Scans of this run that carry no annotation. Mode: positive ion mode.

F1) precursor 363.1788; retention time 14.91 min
201.1273 9% | 243.1377 9% | 257.1529 10% | 271.1692 12% | 281.1528 9% | 285.1469 10% | 299.1634 20% | 303.1575 11% | 317.1374 8% | 317.1733 23% | 327.1579 14% | 345.1337 10% | 345.1682 32% | 363.1775 100%

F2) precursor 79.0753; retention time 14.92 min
61.0107 36% | 62.0186 8% | 62.9900 3% | 63.9978 100%

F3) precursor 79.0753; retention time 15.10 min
61.0107 35% | 62.0185 8% | 62.9900 3% | 63.9978 100%

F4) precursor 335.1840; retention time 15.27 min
107.0854 15% | 229.1214 14% | 229.1586 15% | 243.1378 18% | 257.1532 18% | 271.1324 18% | 271.1683 33% | 275.1641 17% | 289.1424 23% | 289.1795 22% | 299.1635 29% | 317.1371 27% | 317.1736 43% | 335.1826 100%

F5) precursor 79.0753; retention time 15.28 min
61.0107 36% | 62.0185 9% | 62.9900 3% | 63.9978 100%

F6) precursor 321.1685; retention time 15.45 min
97.0648 9% | 123.0803 10% | 135.0802 9% | 215.1427 10% | 233.1530 11% | 243.1380 14% | 257.1526 26% | 261.1479 16% | 275.1635 27% | 285.1476 11% | 303.1205 11% | 303.1577 35% | 303.1944 9% | 321.1671 100%

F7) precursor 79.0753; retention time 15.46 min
61.0107 35% | 62.0186 8% | 62.9900 4% | 63.9978 100%

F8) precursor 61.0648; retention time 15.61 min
55.9344 1% | 61.0649 100%

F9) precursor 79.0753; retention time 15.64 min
61.0107 34% | 62.0185 7% | 62.9900 4% | 63.9978 100%

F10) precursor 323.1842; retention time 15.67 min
109.1011 21% | 151.0750 21% | 217.1581 19% | 231.1375 20% | 245.1531 18% | 249.1476 17% | 259.1687 38% | 263.1631 22% | 277.1425 24% | 277.1792 21% | 287.1628 33% | 305.1362 28% | 305.1739 45% | 323.1825 100%

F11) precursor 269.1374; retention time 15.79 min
95.0854 4% | 123.0805 3% | 209.1171 4% | 209.1323 2% | 223.1329 3% | 223.1473 5% | 227.1431 3% | 233.1170 3% | 241.1221 3% | 241.1587 3% | 251.1068 4% | 251.1272 3% | 251.1436 3% | 269.1378 100%

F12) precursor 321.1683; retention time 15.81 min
119.0855 15% | 215.1426 12% | 229.1587 13% | 243.1371 13% | 257.1529 26% | 257.1897 10% | 261.1479 26% | 275.1641 21% | 285.1479 17% | 285.1850 13% | 303.1207 10% | 303.1579 38% | 303.1947 20% | 321.1672 100%

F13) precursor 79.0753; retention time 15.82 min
61.0107 33% | 62.0185 8% | 62.9900 3% | 63.9978 100%

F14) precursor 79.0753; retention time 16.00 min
61.0107 30% | 62.0185 7% | 62.9900 3% | 63.9978 100%

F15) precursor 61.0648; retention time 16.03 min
61.0397 39% | 61.0478 17% | 61.0648 100% | 61.0869 1%

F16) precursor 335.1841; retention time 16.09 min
95.0855 14% | 107.0855 15% | 121.1012 14% | 243.1738 16% | 253.1587 14% | 271.1684 36% | 275.1634 21% | 289.1792 26% | 299.1631 26% | 299.1998 15% | 317.1367 14% | 317.1739 53% | 317.2101 17% | 335.1828 100%

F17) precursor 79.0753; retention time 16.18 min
61.0107 38% | 62.0185 7% | 62.9899 3% | 63.9977 100%

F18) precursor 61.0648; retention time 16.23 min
59.9023 1% | 61.0397 46% | 61.0478 18% | 61.0648 100% | 61.0869 1%

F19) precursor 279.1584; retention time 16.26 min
57.0700 30% | 121.0647 35% | 135.0803 22% | 149.0232 21% | 173.1324 21% | 201.1270 19% | 215.1428 32% | 219.1377 35% | 233.1533 87% | 243.1373 23% | 247.0380 32% | 261.1479 80% | 261.1838 20% | 279.1566 100%

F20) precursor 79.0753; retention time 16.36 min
61.0107 33% | 62.0185 9% | 62.9899 4% | 63.9978 100%

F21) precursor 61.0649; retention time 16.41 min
61.0398 32% | 61.0649 100% | 61.0869 1%

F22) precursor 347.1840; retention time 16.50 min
107.0854 6% | 121.1010 6% | 133.1010 5% | 159.1168 6% | 255.1740 6% | 269.1533 7% | 283.1689 15% | 287.1638 18% | 301.1792 17% | 311.1639 10% | 329.1367 6% | 329.1736 28% | 329.2095 9% | 347.1829 100%

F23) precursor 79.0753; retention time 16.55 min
61.0107 37% | 62.0185 7% | 62.9901 3% | 63.9978 100%

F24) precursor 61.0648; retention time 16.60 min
61.0397 39% | 61.0649 100%

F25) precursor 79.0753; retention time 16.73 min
61.0108 30% | 62.0186 6% | 62.9899 3% | 63.9978 100%

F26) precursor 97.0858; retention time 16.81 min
55.0180 56% | 55.0544 53% | 67.0543 46% | 69.0448 96% | 69.0700 82% | 79.0542 100%

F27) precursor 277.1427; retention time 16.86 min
139.0751 10% | 165.0909 23% | 189.0910 17% | 189.1272 15% | 203.1062 13% | 213.1268 15% | 215.1064 21% | 217.1219 25% | 231.1375 100% | 231.1737 12% | 241.1217 34% | 259.1323 72% | 259.1683 19% | 277.1414 68%

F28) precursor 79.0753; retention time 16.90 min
61.0107 35% | 62.0186 9% | 62.9899 4% | 63.9978 100%

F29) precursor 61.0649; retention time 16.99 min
61.0107 1% | 61.0398 34% | 61.0649 100%

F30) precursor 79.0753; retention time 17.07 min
61.0108 36% | 62.0186 10% | 62.9901 3% | 63.9978 100%

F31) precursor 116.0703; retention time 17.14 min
56.0496 48% | 58.9536 4% | 60.0444 15% | 70.0651 20% | 71.0492 23% | 72.0806 6% | 74.0599 5% | 74.0964 20% | 84.0444 100% | 88.0756 66% | 88.8749 4% | 98.0599 9% | 99.0439 11% | 116.0704 60%

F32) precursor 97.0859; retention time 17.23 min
55.0179 36% | 55.0543 56% | 67.0541 32% | 69.0447 84% | 69.0698 66% | 79.0542 100%

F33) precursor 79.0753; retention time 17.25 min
61.0107 36% | 62.0186 8% | 62.9899 2% | 63.9978 100%

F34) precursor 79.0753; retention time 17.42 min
61.0107 34% | 62.0185 8% | 62.9899 4% | 63.9978 100%

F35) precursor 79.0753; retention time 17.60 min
61.0107 38% | 62.0185 9% | 62.9900 4% | 63.9978 100%

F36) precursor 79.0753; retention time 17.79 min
61.0107 36% | 62.0186 9% | 62.9899 3% | 63.9978 100%

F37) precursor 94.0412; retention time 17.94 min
53.0388 2% | 66.0464 15% | 92.0575 2% | 94.0413 100%

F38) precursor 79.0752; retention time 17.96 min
61.0107 37% | 62.0185 8% | 62.9899 4% | 63.9977 100%

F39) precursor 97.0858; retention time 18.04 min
55.0180 54% | 55.0544 70% | 67.0541 48% | 69.0336 31% | 69.0447 86% | 69.0699 97% | 79.0541 100% | 81.0795 39%

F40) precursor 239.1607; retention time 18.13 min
89.0596 10% | 95.0855 12% | 123.1165 7% | 161.1322 7% | 165.1275 7% | 179.1430 8% | 183.1167 10% | 193.1586 8% | 197.1325 8% | 211.1480 8% | 221.0955 7% | 221.1535 12% | 225.0423 7% | 239.1617 100%

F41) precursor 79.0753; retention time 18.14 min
61.0107 39% | 62.0185 10% | 62.9900 3% | 63.9978 100%

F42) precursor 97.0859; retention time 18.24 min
55.0180 45% | 55.0544 63% | 67.0542 53% | 69.0447 100% | 79.0542 65% | 89.0249 34%

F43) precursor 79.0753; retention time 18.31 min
61.0107 35% | 62.0186 8% | 62.9900 3% | 63.9978 100%

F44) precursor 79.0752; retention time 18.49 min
61.0107 38% | 62.0186 7% | 62.9899 4% | 63.9978 100%

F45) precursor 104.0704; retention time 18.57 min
56.0496 100% | 57.0338 5% | 58.0653 44% | 72.0443 9% | 74.0600 9% | 76.0756 4% | 78.0464 6% | 86.0600 16% | 87.0679 9% | 89.0082 3% | 104.0705 55%

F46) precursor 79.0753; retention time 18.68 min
61.0107 38% | 62.0186 9% | 62.9899 4% | 63.9978 100%

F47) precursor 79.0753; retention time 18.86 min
61.0107 34% | 62.0185 7% | 62.9900 5% | 63.9978 100%

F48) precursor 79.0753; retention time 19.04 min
61.0107 32% | 62.0185 7% | 62.9899 3% | 63.9978 100%

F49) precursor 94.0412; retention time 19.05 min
55.9667 1% | 66.0464 15% | 94.0413 100%

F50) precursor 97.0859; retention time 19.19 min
55.0180 31% | 55.0544 77% | 67.0542 100% | 69.0446 80% | 69.0699 71% | 79.0541 68%

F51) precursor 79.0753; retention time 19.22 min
61.0107 34% | 61.3538 2% | 62.0185 8% | 62.9900 2% | 63.9978 100% | 74.7918 3%

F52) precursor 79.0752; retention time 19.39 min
61.0107 39% | 62.0186 8% | 62.9900 2% | 63.9978 100%

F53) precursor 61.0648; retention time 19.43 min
61.0397 17% | 61.0648 100% | 61.0869 1%

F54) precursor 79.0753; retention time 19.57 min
61.0107 35% | 62.0186 7% | 62.9898 4% | 63.9978 100%

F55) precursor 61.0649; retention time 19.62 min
61.0398 19% | 61.0649 100% | 61.0842 13%

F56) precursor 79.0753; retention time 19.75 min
61.0107 34% | 62.0186 6% | 62.9899 3% | 63.9978 100% | 73.1698 2% | 74.0083 2%

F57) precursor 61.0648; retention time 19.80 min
61.0397 18% | 61.0649 100% | 61.0842 13%

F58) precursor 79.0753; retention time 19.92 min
61.0107 33% | 62.0186 6% | 62.9900 3% | 63.9978 100%

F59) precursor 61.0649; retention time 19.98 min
61.0398 18% | 61.0649 100% | 61.0842 17%

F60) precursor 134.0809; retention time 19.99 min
56.0496 12% | 57.0336 14% | 64.9071 8% | 79.0540 8% | 86.0600 20% | 104.0706 18% | 116.0706 27% | 134.0808 100%

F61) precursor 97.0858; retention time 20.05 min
67.0542 65% | 69.0446 100% | 69.0697 87%

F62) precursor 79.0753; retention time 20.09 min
61.0107 33% | 62.0185 6% | 62.9900 5% | 63.9978 100% | 73.9867 2%

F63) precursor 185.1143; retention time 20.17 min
71.0855 8% | 134.9207 6% | 157.1010 6% | 167.1067 6% | 185.1147 100%

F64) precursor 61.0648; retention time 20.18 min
61.0397 18% | 61.0648 100% | 61.0842 19%

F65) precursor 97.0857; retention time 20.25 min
67.0541 75% | 69.0448 100% | 70.8794 60% | 79.0542 70% | 79.9761 75%

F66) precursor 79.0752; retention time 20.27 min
61.0107 38% | 62.0185 7% | 62.9900 3% | 63.9978 100%

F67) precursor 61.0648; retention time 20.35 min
55.9005 1% | 61.0649 100%

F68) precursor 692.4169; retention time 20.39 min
107.0491 32% | 149.0596 100% | 163.1118 3% | 205.1222 12% | 216.9223 2% | 219.1740 29% | 226.9511 2% | 297.1112 6% | 303.0889 14% | 451.1414 49%

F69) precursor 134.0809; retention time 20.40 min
56.0497 9% | 57.0336 11% | 79.0543 6% | 86.0599 10% | 91.0419 7% | 104.0705 15% | 105.0999 6% | 116.0705 29% | 134.0808 100%

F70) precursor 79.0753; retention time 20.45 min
61.0107 35% | 62.0185 8% | 62.9900 4% | 63.9978 100%

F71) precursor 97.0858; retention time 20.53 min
56.0496 93% | 69.0447 100% | 81.0035 54% | 87.0988 58%

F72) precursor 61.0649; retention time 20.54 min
61.0397 16% | 61.0649 100% | 61.0842 23%

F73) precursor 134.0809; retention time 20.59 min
51.0173 10% | 56.0497 12% | 57.0337 12% | 72.9127 7% | 86.0600 25% | 104.0706 18% | 106.0037 10% | 116.0706 36% | 134.0809 100%

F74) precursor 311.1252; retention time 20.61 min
142.9385 100% | 311.1258 44%

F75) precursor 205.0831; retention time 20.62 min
54.9881 6% | 58.8923 6% | 73.9865 6% | 77.9299 7% | 86.9652 6% | 87.0441 7% | 89.0658 6% | 90.9765 17% | 95.0856 7% | 149.0234 10% | 159.1162 7% | 189.8198 8% | 193.1312 6% | 205.0836 100%

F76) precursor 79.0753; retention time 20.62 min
61.0108 39% | 62.0186 8% | 62.9900 6% | 63.9978 100% | 74.0542 2%

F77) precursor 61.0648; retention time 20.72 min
61.0397 18% | 61.0649 100% | 61.0842 28%

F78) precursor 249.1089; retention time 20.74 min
77.9837 2% | 81.0699 2% | 98.8538 2% | 118.0776 4% | 121.1010 2% | 133.1014 3% | 148.0475 2% | 150.0674 5% | 160.1244 2% | 161.0959 45% | 176.1193 5% | 231.1383 2% | 231.1736 12% | 249.1092 100%

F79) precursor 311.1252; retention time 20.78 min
142.9384 100% | 311.1256 43%

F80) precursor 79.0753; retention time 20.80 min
61.0107 38% | 62.0184 8% | 62.6273 2% | 62.9899 4% | 63.9978 100%

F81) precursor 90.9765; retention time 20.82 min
64.9027 35% | 65.0386 100% | 72.9215 34%

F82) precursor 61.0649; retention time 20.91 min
61.0397 21% | 61.0649 100% | 61.0842 30%

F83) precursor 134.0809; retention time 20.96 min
57.0336 10% | 78.8769 6% | 80.9282 8% | 86.0599 15% | 89.0579 6% | 104.0704 11% | 104.9343 7% | 116.0705 30% | 134.0808 100%

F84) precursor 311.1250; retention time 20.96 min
90.9766 3% | 135.0437 3% | 142.9384 100% | 161.0958 5% | 311.1254 47%

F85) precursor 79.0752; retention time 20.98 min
53.6154 2% | 61.0107 38% | 62.0185 7% | 63.9978 100% | 69.4604 2% | 74.0962 2% | 74.4680 2%

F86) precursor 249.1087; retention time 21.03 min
52.9899 1% | 118.0774 3% | 133.1012 3% | 150.0673 5% | 160.1239 2% | 161.0959 49% | 165.7953 2% | 176.1193 6% | 204.8776 2% | 214.0705 2% | 227.1430 2% | 231.1737 6% | 249.1092 100%

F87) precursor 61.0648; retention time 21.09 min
61.0397 18% | 61.0649 100% | 61.0842 31%

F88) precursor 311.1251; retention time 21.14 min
90.9765 3% | 142.9384 100% | 184.8888 2% | 311.1256 43%

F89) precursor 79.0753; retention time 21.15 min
61.0107 37% | 62.0185 7% | 62.9900 2% | 63.9978 100% | 66.1008 2% | 74.0965 2% | 77.2218 2%

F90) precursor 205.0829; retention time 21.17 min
90.9767 12% | 91.0529 6% | 118.9042 5% | 149.0230 6% | 163.1115 8% | 205.0835 100%

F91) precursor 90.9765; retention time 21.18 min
62.9818 93% | 65.0385 100%

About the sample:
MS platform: Q Exactive HF
Setting: river, Luxembourg monitoring
Extract: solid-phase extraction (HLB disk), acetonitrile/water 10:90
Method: LC-HRMS Q Exactive HF, positive mode
Material: river surface water
Title: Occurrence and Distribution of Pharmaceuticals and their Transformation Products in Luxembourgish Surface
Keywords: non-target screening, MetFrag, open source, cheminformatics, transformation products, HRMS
